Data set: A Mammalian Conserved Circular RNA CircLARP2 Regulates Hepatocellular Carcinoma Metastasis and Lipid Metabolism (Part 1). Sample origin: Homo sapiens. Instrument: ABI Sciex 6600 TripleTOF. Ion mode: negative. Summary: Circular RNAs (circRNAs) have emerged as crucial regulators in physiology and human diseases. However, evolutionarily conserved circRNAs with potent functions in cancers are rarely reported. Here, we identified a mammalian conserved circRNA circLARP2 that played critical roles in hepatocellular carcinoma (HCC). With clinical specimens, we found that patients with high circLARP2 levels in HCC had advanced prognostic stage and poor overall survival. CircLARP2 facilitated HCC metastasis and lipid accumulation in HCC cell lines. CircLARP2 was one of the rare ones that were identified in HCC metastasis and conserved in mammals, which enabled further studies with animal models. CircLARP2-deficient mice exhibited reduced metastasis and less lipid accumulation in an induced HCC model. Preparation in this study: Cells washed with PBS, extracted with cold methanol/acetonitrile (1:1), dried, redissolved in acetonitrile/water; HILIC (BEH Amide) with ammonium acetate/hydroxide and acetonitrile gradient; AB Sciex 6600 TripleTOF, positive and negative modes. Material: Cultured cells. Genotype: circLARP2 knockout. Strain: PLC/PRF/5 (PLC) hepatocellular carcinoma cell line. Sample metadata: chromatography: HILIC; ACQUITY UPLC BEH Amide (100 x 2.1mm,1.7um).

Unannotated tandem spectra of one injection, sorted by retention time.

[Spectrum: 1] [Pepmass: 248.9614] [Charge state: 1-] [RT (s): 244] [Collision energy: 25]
1) 112.985,100
2) 180.911,11
3) 180.922,12

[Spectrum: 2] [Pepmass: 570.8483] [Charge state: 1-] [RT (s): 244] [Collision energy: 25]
1) 174.956,46
2) 215.867,11
3) 304.915,100
4) 434.876,28
5) 456.953,8
6) 491.457,7

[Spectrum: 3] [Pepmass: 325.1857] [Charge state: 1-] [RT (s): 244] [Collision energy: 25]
1) 92.079,4
2) 126.905,7
3) 174.955,15
4) 188.949,6
5) 189.009,30
6) 210.951,5
7) 256.865,4
8) 275.093,4
9) 325.184,100

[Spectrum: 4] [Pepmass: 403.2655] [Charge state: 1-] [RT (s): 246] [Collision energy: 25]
1) 89.045,9
2) 105.977,11
3) 112.985,32
4) 154.933,30
5) 174.956,16
6) 198.923,23
7) 403.266,100

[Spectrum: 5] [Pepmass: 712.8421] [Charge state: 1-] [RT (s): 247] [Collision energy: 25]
1) 93.001,7
2) 112.985,12
3) 174.956,23
4) 304.915,100
5) 372.167,7
6) 372.904,18

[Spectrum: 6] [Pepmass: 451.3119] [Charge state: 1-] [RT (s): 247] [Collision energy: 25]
1) 77.109,3
2) 174.957,6
3) 214.991,9
4) 314.911,5
5) 332.292,3
6) 451.311,100

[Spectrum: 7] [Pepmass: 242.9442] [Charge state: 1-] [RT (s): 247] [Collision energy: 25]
1) 146.961,26
2) 174.956,100

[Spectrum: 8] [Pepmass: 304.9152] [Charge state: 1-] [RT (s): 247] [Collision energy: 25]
1) 146.961,16
2) 174.956,100
3) 304.916,4

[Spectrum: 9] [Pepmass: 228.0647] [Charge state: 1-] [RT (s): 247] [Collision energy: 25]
1) 78.958,27
2) 124.138,5
3) 124.891,7
4) 125.898,5
5) 131.984,27
6) 143.908,8
7) 159.979,54
8) 160.975,11
9) 168.043,100
10) 182.954,12
11) 197.834,5
12) 210.798,5

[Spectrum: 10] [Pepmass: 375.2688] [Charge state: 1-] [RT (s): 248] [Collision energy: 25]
1) 102.956,100
2) 112.985,29
3) 125.963,10
4) 170.944,22
5) 174.956,18
6) 215.987,20
7) 238.878,22
8) 254.299,11

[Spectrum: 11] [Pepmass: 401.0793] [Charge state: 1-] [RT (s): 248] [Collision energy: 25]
1) 79.089,11
2) 112.985,100
3) 174.956,15
4) 180.974,22
5) 196.943,13
6) 217.907,11
7) 223.061,11
8) 248.905,15
9) 264.876,12
10) 264.940,28
11) 267.317,10
12) 304.807,11
13) 313.101,25
14) 319.776,10
15) 331.110,61
16) 333.002,18
17) 357.092,38

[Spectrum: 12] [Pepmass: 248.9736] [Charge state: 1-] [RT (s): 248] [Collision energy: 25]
1) 112.985,100
2) 180.912,14
3) 180.923,12
4) 248.974,82

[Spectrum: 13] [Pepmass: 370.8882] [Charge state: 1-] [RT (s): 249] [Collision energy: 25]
1) 166.924,100
2) 166.968,14
3) 167.006,15
4) 174.956,67
5) 234.913,28
6) 268.878,14
7) 290.938,13
8) 329.115,13
9) 338.154,13

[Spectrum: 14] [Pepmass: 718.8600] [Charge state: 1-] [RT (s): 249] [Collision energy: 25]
1) 78.003,20
2) 112.985,48
3) 174.956,100
4) 217.907,24
5) 218.204,21
6) 242.945,100
7) 294.885,24
8) 310.933,52
9) 378.865,34
10) 378.919,35
11) 419.142,18
12) 446.845,28
13) 514.835,28

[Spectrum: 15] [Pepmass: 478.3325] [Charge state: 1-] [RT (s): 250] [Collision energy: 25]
1) 75.051,5
2) 75.884,5
3) 121.073,6
4) 181.186,6
5) 196.038,14
6) 206.915,14
7) 209.939,7
8) 214.072,17
9) 274.905,27
10) 281.250,8
11) 342.892,19
12) 399.358,7
13) 478.333,100

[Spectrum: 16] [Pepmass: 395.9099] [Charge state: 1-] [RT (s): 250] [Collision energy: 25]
1) 83.639,8
2) 101.614,7
3) 191.947,100
4) 236.578,8
5) 297.513,8
6) 317.442,8

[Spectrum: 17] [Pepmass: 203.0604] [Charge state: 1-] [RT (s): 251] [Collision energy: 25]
1) 114.938,7
2) 118.965,9
3) 156.999,6
4) 158.997,4
5) 161.013,100
6) 203.061,23

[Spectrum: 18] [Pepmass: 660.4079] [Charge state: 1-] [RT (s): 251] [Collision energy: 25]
1) 94.967,27
2) 112.985,58
3) 140.086,26
4) 174.956,68
5) 214.836,66
6) 229.135,46
7) 255.116,48
8) 301.742,34
9) 304.917,100
10) 388.891,44
11) 542.886,29

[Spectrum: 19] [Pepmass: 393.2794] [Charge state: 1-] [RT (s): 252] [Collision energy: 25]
1) 189.008,87
2) 195.076,30
3) 213.961,100
4) 262.939,51
5) 325.187,61
6) 348.261,33

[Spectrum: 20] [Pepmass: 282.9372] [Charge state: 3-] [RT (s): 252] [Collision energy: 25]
1) 110.611,9
2) 118.935,10
3) 146.960,100
4) 146.982,12
5) 152.978,23
6) 169.935,9
7) 174.956,13
8) 214.950,25
9) 215.486,17
10) 241.672,9
11) 315.722,9
12) 369.524,9
13) 419.159,10
14) 471.468,10

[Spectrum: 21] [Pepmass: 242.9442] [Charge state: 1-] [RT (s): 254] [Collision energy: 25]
1) 146.961,26
2) 174.956,100

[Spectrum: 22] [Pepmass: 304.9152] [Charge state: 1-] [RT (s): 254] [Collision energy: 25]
1) 146.961,17
2) 174.956,100
3) 304.915,4

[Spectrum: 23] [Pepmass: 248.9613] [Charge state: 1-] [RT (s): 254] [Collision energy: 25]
1) 112.985,100
2) 180.911,10
3) 180.922,12

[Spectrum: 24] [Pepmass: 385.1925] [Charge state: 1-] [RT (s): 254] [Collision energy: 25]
1) 112.985,69
2) 180.973,13
3) 214.853,2
4) 248.908,18
5) 248.961,4
6) 316.892,2
7) 355.181,6
8) 357.197,9
9) 385.192,100

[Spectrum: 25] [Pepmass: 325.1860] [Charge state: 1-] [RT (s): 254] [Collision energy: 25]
1) 104.953,5
2) 146.961,8
3) 174.956,6
4) 189.008,28
5) 215.769,6
6) 223.772,4
7) 257.240,6
8) 325.185,100

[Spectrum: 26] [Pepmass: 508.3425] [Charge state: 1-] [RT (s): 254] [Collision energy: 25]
1) 160.808,6
2) 174.955,42
3) 215.812,9
4) 304.915,100
5) 311.297,90
6) 448.363,8
7) 508.345,29

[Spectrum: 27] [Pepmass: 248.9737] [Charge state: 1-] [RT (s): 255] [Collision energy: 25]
1) 112.985,100
2) 180.911,7
3) 180.923,12
4) 180.972,3
5) 248.974,81

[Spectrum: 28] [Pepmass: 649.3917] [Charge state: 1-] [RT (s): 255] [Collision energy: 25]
1) 97.050,12
2) 114.038,24
3) 174.056,18
4) 213.792,44
5) 229.136,32
6) 255.115,100
7) 354.376,12
8) 384.754,12
9) 511.374,12
10) 534.332,15
11) 571.415,32
12) 606.525,14

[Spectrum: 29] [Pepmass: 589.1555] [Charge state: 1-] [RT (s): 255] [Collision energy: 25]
1) 86.088,7
2) 112.985,20
3) 165.067,7
4) 174.956,72
5) 197.797,6
6) 215.931,13
7) 242.943,14
8) 248.962,9
9) 290.949,7
10) 385.192,100
11) 403.061,8
12) 453.181,12
13) 513.111,8
14) 521.110,12

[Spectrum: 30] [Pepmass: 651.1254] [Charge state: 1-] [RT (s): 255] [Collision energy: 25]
1) 174.956,65
2) 226.909,14
3) 304.916,50
4) 385.194,20
5) 395.188,50
6) 413.195,16
7) 515.150,100
8) 523.359,12
9) 591.070,14

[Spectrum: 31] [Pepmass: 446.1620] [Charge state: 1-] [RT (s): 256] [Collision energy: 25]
1) 103.920,14
2) 104.924,8
3) 174.956,100
4) 192.146,10
5) 242.945,51
6) 313.185,8
7) 357.176,29
8) 377.761,11
9) 401.167,20
10) 446.166,13

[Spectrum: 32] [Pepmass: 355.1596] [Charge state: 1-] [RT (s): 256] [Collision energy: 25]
1) 76.035,2
2) 99.925,10
3) 115.920,7
4) 116.928,27
5) 126.836,2
6) 218.952,3
7) 218.982,17
8) 343.161,3
9) 355.160,100

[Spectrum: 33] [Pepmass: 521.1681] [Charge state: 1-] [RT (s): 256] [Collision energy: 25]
1) 112.074,4
2) 112.985,33
3) 174.956,59
4) 180.974,12
5) 214.121,8
6) 242.944,4
7) 248.963,7
8) 316.889,7
9) 366.651,4
10) 385.063,4
11) 385.192,100
12) 390.032,4
13) 453.186,5

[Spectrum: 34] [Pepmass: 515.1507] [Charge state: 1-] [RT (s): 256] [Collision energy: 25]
1) 146.961,9
2) 174.956,100
3) 215.089,6
4) 242.944,26
5) 310.870,3
6) 310.932,6
7) 385.192,49
8) 515.150,41

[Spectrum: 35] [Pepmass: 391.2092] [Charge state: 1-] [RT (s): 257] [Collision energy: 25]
1) 112.985,28
2) 174.955,11
3) 186.937,6
4) 217.089,7
5) 254.924,29
6) 255.234,26
7) 268.270,5
8) 322.247,6
9) 323.222,52
10) 347.147,27
11) 391.210,100

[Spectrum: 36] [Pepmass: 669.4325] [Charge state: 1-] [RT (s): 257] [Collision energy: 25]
1) 112.985,16
2) 217.909,10
3) 255.233,39
4) 323.222,100
5) 533.458,17

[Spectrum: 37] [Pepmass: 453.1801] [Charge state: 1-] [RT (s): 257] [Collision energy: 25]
1) 112.985,43
2) 146.961,5
3) 174.956,33
4) 180.973,16
5) 213.774,6
6) 248.902,7
7) 248.962,11
8) 316.891,6
9) 338.879,5
10) 385.192,100

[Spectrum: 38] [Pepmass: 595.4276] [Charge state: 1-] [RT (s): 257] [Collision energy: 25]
1) 84.042,1
2) 112.985,6
3) 214.032,5
4) 248.903,2
5) 255.233,3
6) 277.090,1
7) 339.157,2
8) 421.056,1
9) 595.428,100

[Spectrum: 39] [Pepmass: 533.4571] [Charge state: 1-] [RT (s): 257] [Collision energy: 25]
1) 174.956,3
2) 255.234,100
3) 533.457,45

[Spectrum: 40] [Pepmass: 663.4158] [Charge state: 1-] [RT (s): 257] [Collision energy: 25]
1) 88.088,4
2) 112.985,7
3) 137.062,4
4) 151.988,4
5) 385.192,91
6) 548.903,5
7) 567.784,4
8) 595.429,100
9) 653.377,5

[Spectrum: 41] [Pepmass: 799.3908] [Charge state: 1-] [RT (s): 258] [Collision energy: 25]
1) 110.859,7
2) 115.969,8
3) 174.957,15
4) 295.203,9
5) 301.906,11
6) 385.192,100
7) 595.425,40
8) 620.885,9
9) 780.138,9

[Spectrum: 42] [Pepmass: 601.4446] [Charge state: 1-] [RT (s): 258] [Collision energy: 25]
1) 174.956,14
2) 255.235,70
3) 323.221,100
4) 533.456,27
5) 542.750,12

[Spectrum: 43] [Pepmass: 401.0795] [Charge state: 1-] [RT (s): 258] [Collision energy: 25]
1) 111.855,15
2) 112.985,100
3) 174.956,16
4) 180.972,16
5) 248.904,24
6) 264.940,22
7) 274.972,16
8) 307.023,15
9) 313.100,45
10) 313.185,66
11) 331.109,100
12) 331.971,16
13) 357.089,80
14) 357.175,40

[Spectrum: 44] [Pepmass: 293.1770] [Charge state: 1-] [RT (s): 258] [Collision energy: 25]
1) 87.920,10
2) 89.023,42
3) 156.998,14
4) 157.011,34
5) 200.174,10
6) 216.902,12
7) 220.148,22
8) 221.155,64
9) 227.093,11
10) 236.106,100
11) 293.179,62

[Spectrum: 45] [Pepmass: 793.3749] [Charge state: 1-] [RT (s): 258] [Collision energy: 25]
1) 171.200,20
2) 174.955,40
3) 216.045,37
4) 385.192,66
5) 515.153,55
6) 567.122,21
7) 625.715,18
8) 725.387,100
9) 728.961,19

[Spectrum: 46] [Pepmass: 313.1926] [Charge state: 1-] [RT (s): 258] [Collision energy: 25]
1) 174.957,29
2) 176.962,19
3) 244.897,17
4) 247.989,9
5) 255.235,26
6) 313.194,100

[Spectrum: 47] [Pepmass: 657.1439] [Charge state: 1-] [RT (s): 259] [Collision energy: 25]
1) 174.956,80
2) 213.798,31
3) 213.821,26
4) 232.838,16
5) 242.945,43
6) 301.899,17
7) 324.254,16
8) 385.193,100
9) 453.182,27

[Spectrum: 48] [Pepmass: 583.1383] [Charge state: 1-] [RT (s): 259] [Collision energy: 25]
1) 174.956,100
2) 242.944,45
3) 335.804,11
4) 385.195,22
5) 441.021,12
6) 515.150,97

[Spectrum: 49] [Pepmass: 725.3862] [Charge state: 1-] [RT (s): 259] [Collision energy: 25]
1) 84.931,8
2) 89.944,9
3) 174.070,10
4) 174.956,43
5) 178.060,10
6) 242.945,15
7) 263.187,9
8) 269.228,9
9) 301.770,9
10) 385.193,100
11) 595.432,18
12) 725.387,76

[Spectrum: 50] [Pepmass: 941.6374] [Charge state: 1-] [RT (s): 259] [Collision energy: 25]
1) 91.022,9
2) 191.826,10
3) 308.084,8
4) 323.222,11
5) 385.194,38
6) 401.343,9
7) 425.663,10
8) 595.426,100
9) 639.384,11
10) 805.665,31
11) 918.661,9

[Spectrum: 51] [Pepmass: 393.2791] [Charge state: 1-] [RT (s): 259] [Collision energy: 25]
1) 112.985,57
2) 214.957,100
3) 214.978,52
4) 328.103,51
5) 349.145,89

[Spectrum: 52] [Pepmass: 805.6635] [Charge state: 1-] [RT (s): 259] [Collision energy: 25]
1) 112.985,15
2) 117.925,6
3) 190.014,6
4) 215.255,14
5) 272.790,6
6) 323.222,13
7) 805.662,100

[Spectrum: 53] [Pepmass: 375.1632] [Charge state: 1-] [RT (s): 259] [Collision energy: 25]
1) 96.959,8
2) 96.969,12
3) 102.956,54
4) 112.985,8
5) 170.944,8
6) 174.956,8
7) 238.878,10
8) 238.933,10
9) 347.171,12
10) 375.165,100

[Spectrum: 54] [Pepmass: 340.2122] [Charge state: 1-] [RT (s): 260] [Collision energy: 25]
1) 82.388,18
2) 116.231,18
3) 203.937,54
4) 340.210,100

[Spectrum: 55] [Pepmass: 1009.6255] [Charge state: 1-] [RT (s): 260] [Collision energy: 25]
1) 216.227,27
2) 385.193,58
3) 542.887,16
4) 595.429,100

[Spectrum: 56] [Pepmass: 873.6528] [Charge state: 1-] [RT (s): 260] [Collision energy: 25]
1) 103.916,8
2) 104.106,8
3) 112.985,12
4) 323.223,17
5) 565.441,9
6) 595.429,100
7) 654.228,9
8) 757.484,9
9) 805.660,44
10) 819.117,10

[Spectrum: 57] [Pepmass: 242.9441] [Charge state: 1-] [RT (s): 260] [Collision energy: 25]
1) 146.961,26
2) 174.956,100

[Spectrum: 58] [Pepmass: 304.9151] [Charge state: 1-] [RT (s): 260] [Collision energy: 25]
1) 146.961,18
2) 174.956,100
3) 304.915,3

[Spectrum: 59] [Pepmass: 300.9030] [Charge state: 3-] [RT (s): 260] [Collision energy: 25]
1) 99.820,3
2) 136.932,4
3) 164.927,100
4) 174.957,19
5) 186.939,9
6) 232.916,11
7) 232.937,5
8) 254.928,11
9) 255.234,24
10) 280.647,3
11) 315.832,3
12) 704.625,4

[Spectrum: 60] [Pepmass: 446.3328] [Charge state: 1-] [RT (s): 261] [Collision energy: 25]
1) 103.920,13
2) 172.127,4
3) 174.956,88
4) 242.944,40
5) 313.186,9
6) 357.176,16
7) 401.166,15
8) 446.333,100

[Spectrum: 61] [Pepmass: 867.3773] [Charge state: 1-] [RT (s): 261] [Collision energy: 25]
1) 174.957,29
2) 288.740,22
3) 301.949,36
4) 383.122,25
5) 385.194,100
6) 595.431,43
7) 731.329,24
8) 821.697,24

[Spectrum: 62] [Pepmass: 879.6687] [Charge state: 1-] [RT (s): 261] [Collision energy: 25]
1) 106.911,26
2) 255.234,96
3) 323.221,96
4) 529.982,34
5) 533.458,100

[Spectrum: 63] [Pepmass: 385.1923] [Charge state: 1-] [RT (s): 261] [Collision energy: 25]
1) 112.985,44
2) 180.899,1
3) 180.973,8
4) 248.908,11
5) 248.961,3
6) 255.234,2
7) 316.895,2
8) 355.183,8
9) 357.198,7
10) 385.192,100

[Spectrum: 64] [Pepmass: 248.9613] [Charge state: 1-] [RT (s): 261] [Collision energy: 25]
1) 112.985,100
2) 180.912,11
3) 180.923,10

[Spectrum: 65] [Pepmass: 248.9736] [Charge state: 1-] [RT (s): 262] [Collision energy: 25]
1) 112.985,100
2) 180.912,12
3) 180.923,9
4) 180.972,3
5) 248.974,82

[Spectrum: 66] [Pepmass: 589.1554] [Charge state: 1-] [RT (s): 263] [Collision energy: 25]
1) 112.985,40
2) 148.097,8
3) 174.956,63
4) 180.973,17
5) 203.072,7
6) 242.944,18
7) 248.900,10
8) 248.961,21
9) 385.193,100
10) 428.830,10
11) 453.183,18

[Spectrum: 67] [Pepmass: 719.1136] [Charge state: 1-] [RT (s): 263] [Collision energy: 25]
1) 174.956,46
2) 215.898,21
3) 242.945,57
4) 304.914,42
5) 374.987,19
6) 419.204,22
7) 515.150,100

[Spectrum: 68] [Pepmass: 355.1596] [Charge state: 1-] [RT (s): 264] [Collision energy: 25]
1) 99.925,9
2) 116.928,28
3) 150.947,8
4) 213.821,10
5) 218.950,10
6) 218.983,39
7) 355.160,100

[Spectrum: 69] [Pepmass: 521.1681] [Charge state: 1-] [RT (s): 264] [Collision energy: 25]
1) 112.985,100
2) 146.960,9
3) 168.993,10
4) 174.956,62
5) 175.103,9
6) 180.973,25
7) 188.789,8
8) 248.902,13
9) 248.962,48
10) 316.888,28
11) 338.878,9
12) 352.281,10
13) 385.194,83
14) 463.563,10

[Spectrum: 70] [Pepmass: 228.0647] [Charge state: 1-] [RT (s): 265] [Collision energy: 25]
1) 78.958,33
2) 130.984,6
3) 131.984,14
4) 132.050,6
5) 143.909,8
6) 159.980,55
7) 160.975,17
8) 168.043,100
9) 182.954,10

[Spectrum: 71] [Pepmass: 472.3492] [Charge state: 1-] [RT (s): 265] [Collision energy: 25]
1) 79.927,4
2) 112.984,4
3) 125.093,3
4) 174.956,4
5) 175.035,4
6) 196.051,4
7) 214.101,11
8) 268.888,10
9) 278.915,5
10) 382.272,3
11) 472.349,100

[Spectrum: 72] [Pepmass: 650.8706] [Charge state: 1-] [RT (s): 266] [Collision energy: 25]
1) 90.118,18
2) 174.956,77
3) 206.123,22
4) 242.945,76
5) 304.918,27
6) 310.931,21
7) 446.854,29
8) 515.159,100

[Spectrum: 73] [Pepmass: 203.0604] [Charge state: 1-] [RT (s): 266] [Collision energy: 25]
1) 114.938,6
2) 118.966,9
3) 156.999,8
4) 158.997,4
5) 161.013,100
6) 203.060,22

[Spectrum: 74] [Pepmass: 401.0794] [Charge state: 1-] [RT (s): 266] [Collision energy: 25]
1) 112.985,100
2) 121.075,11
3) 130.921,11
4) 180.974,20
5) 248.910,26
6) 248.963,13
7) 264.877,13
8) 264.939,12
9) 280.991,12
10) 301.954,15
11) 313.099,26
12) 331.111,71
13) 357.090,41
